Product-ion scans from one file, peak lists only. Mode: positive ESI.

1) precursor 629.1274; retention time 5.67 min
(629.1279 999)
(403.0775 426)
(92.0304 185)
(92.0245 175)

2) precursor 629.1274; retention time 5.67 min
(629.1288 999)
(403.0797 474)

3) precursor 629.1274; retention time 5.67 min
(629.1242 999)
(403.0784 519)

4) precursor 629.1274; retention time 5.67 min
(92.0286 999)
(629.1233 983)

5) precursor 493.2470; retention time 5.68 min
(493.2475 999)

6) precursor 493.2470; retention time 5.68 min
(92.0275 999)
(194.9999 775)
(176.9892 605)

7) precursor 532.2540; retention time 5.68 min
(194.9999 999)

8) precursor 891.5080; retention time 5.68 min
(689.4626 999)
(532.2547 594)
(891.5089 492)
(231.0863 416)
(690.4653 413)
(671.4523 314)
(474.7534 218)
(533.2574 185)
(672.4545 134)
(691.4675 121)

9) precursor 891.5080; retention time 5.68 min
(891.5087 999)

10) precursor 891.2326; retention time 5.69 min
(891.2325 999)
(318.2633 395)

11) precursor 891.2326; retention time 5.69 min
(567.1218 999)
(92.0247 494)
(729.1772 473)

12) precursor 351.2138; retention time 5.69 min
(273.9247 999)
(351.2139 834)

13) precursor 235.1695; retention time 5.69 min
(235.1695 999)

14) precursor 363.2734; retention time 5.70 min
(327.2518 999)

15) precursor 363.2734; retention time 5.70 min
(327.2508 999)

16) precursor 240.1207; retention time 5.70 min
(240.1207 999)
(221.6273 346)

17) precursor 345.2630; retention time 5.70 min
(327.2531 999)
(345.2638 714)

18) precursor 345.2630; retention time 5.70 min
(327.2520 999)

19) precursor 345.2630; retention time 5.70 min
(92.0281 999)

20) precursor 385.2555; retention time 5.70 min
(385.2553 999)
(92.0259 411)

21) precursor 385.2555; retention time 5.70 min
(385.2553 999)

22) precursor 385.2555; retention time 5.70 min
(385.2560 999)
(92.0295 542)

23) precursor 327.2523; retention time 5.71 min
(327.2527 999)
(98.9843 910)

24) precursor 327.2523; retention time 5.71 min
(98.9843 999)

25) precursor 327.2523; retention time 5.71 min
(98.9843 999)
(327.2531 566)

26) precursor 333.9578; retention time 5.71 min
(232.9281 999)

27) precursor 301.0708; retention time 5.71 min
(223.9433 999)
(301.0705 617)
(62.0190 593)
(180.9837 329)
(268.0364 265)
(92.0288 230)
(241.9526 221)

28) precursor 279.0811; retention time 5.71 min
(279.0811 999)
(263.1276 468)
(260.5874 370)
(268.5736 248)

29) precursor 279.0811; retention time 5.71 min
(79.0219 999)
(81.0703 477)

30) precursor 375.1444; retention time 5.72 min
(317.1389 999)
(318.1422 206)
(375.1444 132)
(362.1967 98)
(339.1209 56)
(319.1440 26)

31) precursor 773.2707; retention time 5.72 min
(773.2711 999)
(371.1430 977)
(372.1461 161)

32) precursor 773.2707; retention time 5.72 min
(293.1643 999)

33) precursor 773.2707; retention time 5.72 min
(92.0251 999)
(92.0306 924)

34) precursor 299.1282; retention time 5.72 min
(299.1282 999)
(297.2429 891)
(279.2323 688)
(225.1162 204)
(280.2360 90)

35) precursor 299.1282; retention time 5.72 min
(299.1283 999)
(79.0218 365)
(197.9749 157)
(101.9502 56)
(215.9855 46)
(62.0193 28)

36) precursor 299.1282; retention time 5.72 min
(299.1285 999)
(79.0218 486)
(197.9743 278)
(215.9851 121)
(101.9498 75)

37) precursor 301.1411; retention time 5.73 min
(240.9876 999)
(204.0003 438)
(219.9726 350)
(256.9599 286)
(273.9626 283)
(236.9753 283)
(176.0089 263)
(264.9702 253)
(223.9436 239)
(282.0141 233)
(219.0101 189)
(191.9777 174)
(199.9880 148)
(245.0268 145)
(247.0050 137)
(167.0129 106)
(275.9583 97)
(195.9487 96)
(227.9827 88)
(242.9832 86)
(162.9733 85)
(221.0057 80)
(171.9930 72)
(255.9628 70)
(180.0445 68)
(210.0176 63)
(241.9909 57)
(182.9853 56)

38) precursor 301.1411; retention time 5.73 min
(223.9437 999)
(62.0192 875)
(241.9543 207)
(179.9537 152)
(301.1416 118)
(161.9431 87)
(71.9299 85)
(180.9840 61)
(92.0279 58)
(61.0113 58)
(151.9592 57)
(55.9351 57)
(134.9196 56)
(90.9481 45)
(264.9715 42)
(72.9376 40)
(196.9561 40)

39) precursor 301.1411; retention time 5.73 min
(62.0191 999)
(223.9435 978)
(241.9542 224)
(179.9536 141)
(151.9594 119)
(92.0269 103)
(161.9432 100)
(71.9298 85)
(301.1407 78)
(72.9376 76)
(55.9351 62)
(180.9849 62)
(90.9481 61)
(61.0113 55)
(84.9603 52)

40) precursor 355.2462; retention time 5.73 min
(355.2461 999)

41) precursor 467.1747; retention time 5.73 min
(428.1678 999)
(428.6692 545)
(147.0443 295)
(84.0812 47)
(437.1725 47)
(340.1436 43)
(177.0547 43)
(268.1105 37)
(405.1113 34)
(119.0493 33)

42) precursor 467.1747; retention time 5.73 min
(428.1677 999)
(428.6693 546)
(147.0441 327)
(437.1733 71)
(119.0495 68)
(92.0293 66)
(84.0812 55)
(268.1104 45)

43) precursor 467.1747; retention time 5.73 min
(428.1676 999)
(428.6695 485)
(147.0438 238)

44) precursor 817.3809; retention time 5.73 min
(817.3812 999)
(436.1537 185)
(437.1550 56)
(438.1536 24)
(435.1557 10)

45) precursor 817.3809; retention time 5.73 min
(204.1020 999)
(671.3412 706)
(147.0443 663)
(817.3847 623)
(275.1750 397)
(234.1120 366)
(177.0548 291)
(92.0291 280)
(653.3281 270)
(305.1853 194)

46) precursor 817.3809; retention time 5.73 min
(204.1020 999)
(147.0441 938)
(817.3725 902)
(671.3414 751)
(92.0255 702)
(275.1760 665)

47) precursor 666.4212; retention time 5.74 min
(403.6945 999)
(666.4213 734)
(404.1962 428)
(411.6814 425)
(385.2010 414)
(461.1950 295)
(405.7143 277)
(647.3787 191)
(412.6819 97)

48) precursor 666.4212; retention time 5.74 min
(92.0250 999)
(469.3303 962)
(487.3403 837)

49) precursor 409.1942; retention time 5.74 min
(409.1942 999)

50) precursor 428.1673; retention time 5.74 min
(409.1945 999)
(428.1676 221)
(410.1975 144)

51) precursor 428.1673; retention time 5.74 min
(428.1661 999)
(147.0442 554)
